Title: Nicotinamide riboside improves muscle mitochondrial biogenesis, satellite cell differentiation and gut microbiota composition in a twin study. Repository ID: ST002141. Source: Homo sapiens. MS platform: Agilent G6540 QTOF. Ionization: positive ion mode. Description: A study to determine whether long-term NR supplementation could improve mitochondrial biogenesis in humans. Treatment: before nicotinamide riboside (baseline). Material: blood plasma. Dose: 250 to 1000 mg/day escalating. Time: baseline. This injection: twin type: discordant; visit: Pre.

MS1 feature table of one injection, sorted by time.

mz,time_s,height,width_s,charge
309.296,230,3.9e2,6,-
208.168,230,3.7e2,7,-
131.162,231,6.0e2,13,-
310.134,231,4.8e2,24,-
408.178,231,4.2e2,13,-
378.327,231,7.4e2,6,-
364.306,231,7.0e2,6,-
195.148,231,6.9e2,16,-
206.190,231,4.7e2,20,-
384.299,231,4.1e2,4,-
284.332,231,3.8e2,7,-
703.534,231,3.7e2,6,-
157.170,232,5.1e2,5,-
272.257,232,4.9e2,15,-
346.128,232,4.4e2,5,-
359.121,232,4.1e2,9,-
162.127,233,6.4e2,9,-
363.311,233,7.0e2,23,-
538.538,233,6.1e2,29,-
585.470,233,5.5e2,6,-
383.394,233,5.4e2,18,-
244.263,233,5.0e2,21,-
629.503,233,4.2e2,32,-
672.523,234,5.3e2,36,-
179.126,234,5.1e2,10,-
223.154,234,4.7e2,8,-
199.130,234,7.5e2,9,-
195.185,234,5.5e2,26,-
732.547,234,5.4e2,5,-
218.078,234,4.9e2,7,-
158.963,234,4.8e2,13,-
251.153,234,4.7e2,7,-
344.230,234,4.2e2,10,-
356.074,234,4.2e2,3,-
178.158,234,4.0e2,13,-
209.134,234,4.0e2,4,-
372.273,234,3.7e2,7,-
256.175,235,7.0e2,6,-
229.199,235,5.4e2,19,-
319.282,235,4.9e2,13,-
494.806,235,4.2e2,3,-
208.170,235,4.2e2,9,-
267.227,235,3.8e2,7,-
453.346,235,3.6e2,10,-
242.219,236,7.7e2,2,-
381.339,236,7.4e2,9,-
469.391,236,7.3e2,15,-
388.251,236,3.6e2,4,-
659.513,236,5.7e2,23,-
359.127,236,4.7e2,6,-
430.389,236,3.8e2,5,-
283.178,237,5.4e2,6,-
181.169,237,5.0e2,10,-
148.111,237,5.0e2,12,-
396.354,237,5.0e2,12,-
150.126,237,4.8e2,13,-
352.317,237,4.7e2,5,-
167.152,237,4.0e2,12,-
213.196,237,6.1e2,23,-
257.223,237,5.9e2,38,-
365.344,237,5.4e2,10,-
172.097,237,4.5e2,20,-
283.173,237,4.5e2,5,-
64.926,237,4.1e2,9,-
174.952,237,3.6e2,12,-
208.134,238,5.1e2,26,-
210.161,239,6.2e2,12,-
198.158,239,6.0e2,5,-
425.368,239,5.7e2,4,-
300.206,239,5.5e2,5,-
294.173,239,4.6e2,7,-
288.087,239,4.3e2,12,-
385.346,239,4.3e2,12,-
665.465,239,3.6e2,8,-
392.247,239,7.4e2,27,-
181.134,239,5.9e2,10,-
128.117,239,5.1e2,6,-
199.178,239,4.9e2,9,-
340.352,239,3.8e2,7,-
124.038,239,3.6e2,8,-
386.123,240,4.0e2,10,-
128.081,241,4.9e2,15,-
201.104,241,4.4e2,4,-
378.323,241,6.4e2,16,-
171.149,241,5.4e2,33,-
454.376,241,4.6e2,4,-
494.811,241,4.4e2,9,-
381.343,242,6.2e2,10,-
267.229,242,5.5e2,12,-
709.513,242,4.1e2,9,-
272.257,242,3.7e2,10,-
226.180,242,7.4e2,11,-
243.135,242,6.6e2,4,-
285.297,242,6.2e2,10,-
364.307,242,6.1e2,14,-
351.326,242,5.9e2,7,-
422.347,242,5.7e2,7,-
155.118,242,5.3e2,8,-
352.306,242,4.1e2,8,-
203.063,243,7.9e2,22,-
